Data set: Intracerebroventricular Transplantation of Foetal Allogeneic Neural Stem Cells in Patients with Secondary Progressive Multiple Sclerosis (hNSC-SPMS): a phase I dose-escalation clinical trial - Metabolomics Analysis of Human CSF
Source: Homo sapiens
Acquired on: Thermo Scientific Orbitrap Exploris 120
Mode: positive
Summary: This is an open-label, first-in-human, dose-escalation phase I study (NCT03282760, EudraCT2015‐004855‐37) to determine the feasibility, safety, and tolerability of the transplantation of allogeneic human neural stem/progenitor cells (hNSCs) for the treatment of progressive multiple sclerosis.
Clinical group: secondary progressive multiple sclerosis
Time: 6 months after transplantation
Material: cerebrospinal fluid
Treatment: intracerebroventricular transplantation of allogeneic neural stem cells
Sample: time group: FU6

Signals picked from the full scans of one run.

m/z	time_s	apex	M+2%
151.123	120	4.6e5	-
226.180	120	4.3e5	-
130.533	120	2.1e5	-
313.089	120	2.0e5	-
147.984	120	1.8e5	-
369.264	120	1.4e5	-
544.346	120	9.5e4	-
250.619	120	8.9e4	-
288.253	120	7.4e4	-
152.016	120	5.8e4	-
241.180	120	5.2e4	-
361.080	120	4.9e5	-
110.519	120	1.2e5	-
251.125	120	9.6e4	-
595.222	120	9.1e4	-
221.115	120	7.6e4	-
443.241	120	5.7e4	-
485.226	120	4.1e4	-
759.574	120	4.1e4	-
422.311	121	2.5e5	-
171.149	121	2.0e5	-
351.178	121	3.9e4	-
491.051	121	7.5e4	-
145.076	121	4.4e5	-
453.189	121	9.0e4	-
137.107	121	8.0e4	-
365.193	121	6.5e4	-
445.186	121	4.1e4	-
161.081	121	2.8e5	-
315.178	121	6.5e4	-
185.154	121	4.3e4	-
199.130	122	1.3e5	-
145.979	122	7.4e4	-
112.520	122	5.1e4	-
183.988	122	4.4e4	-
230.248	122	1.7e5	-
90.008	122	1.1e5	-
263.125	122	9.0e4	-
116.524	122	5.6e4	-
385.333	122	4.3e4	-
596.223	122	4.3e4	-
279.039	122	6.3e5	-
397.325	122	9.8e4	-
556.173	122	9.2e4	-
231.093	122	7.3e4	-
359.046	122	5.2e4	-
339.141	122	4.6e4	-
227.201	123	2.7e5	-
213.142	123	1.9e5	-
267.193	123	1.6e5	-
237.146	123	7.3e4	-
804.265	123	6.7e4	-
215.164	123	6.4e4	-
321.167	123	4.9e4	-
400.338	123	4.7e4	-
275.258	123	3.9e4	-
415.052	123	5.8e5	16
357.049	123	2.4e5	-
397.333	123	1.8e5	-
258.206	123	1.3e5	-
522.119	123	1.3e5	-
406.840	123	1.2e5	-
338.267	123	1.1e5	-
384.827	123	7.4e4	-
703.575	123	7.2e4	-
358.048	123	7.1e4	-
781.228	123	7.0e4	-
151.112	123	4.8e4	-
342.869	123	4.4e4	-
197.154	123	4.3e4	-
359.029	123	4.0e4	-
186.131	123	3.2e5	-
311.183	123	1.5e5	-
236.162	123	1.3e5	-
265.141	123	8.7e4	-
214.180	123	8.3e4	-
243.159	123	8.0e4	-
351.214	123	7.1e4	-
271.190	123	5.6e4	-
343.286	123	5.5e4	-
209.154	123	5.0e5	-
407.848	123	1.0e5	-
234.114	123	8.2e4	-
311.220	123	6.6e4	-
341.262	123	5.0e4	-
255.157	123	4.3e4	-
780.229	124	1.9e5	-
119.014	124	1.5e5	-
523.115	124	9.7e4	-
287.222	124	7.9e4	-
426.194	124	6.3e4	-
193.159	124	4.3e4	-
375.212	124	5.1e5	-
302.305	124	4.9e5	-
213.600	124	3.1e5	-
443.199	124	1.6e5	-
130.522	124	1.4e5	-
277.216	124	1.2e5	-
511.187	124	1.1e5	-
411.189	124	8.5e4	-
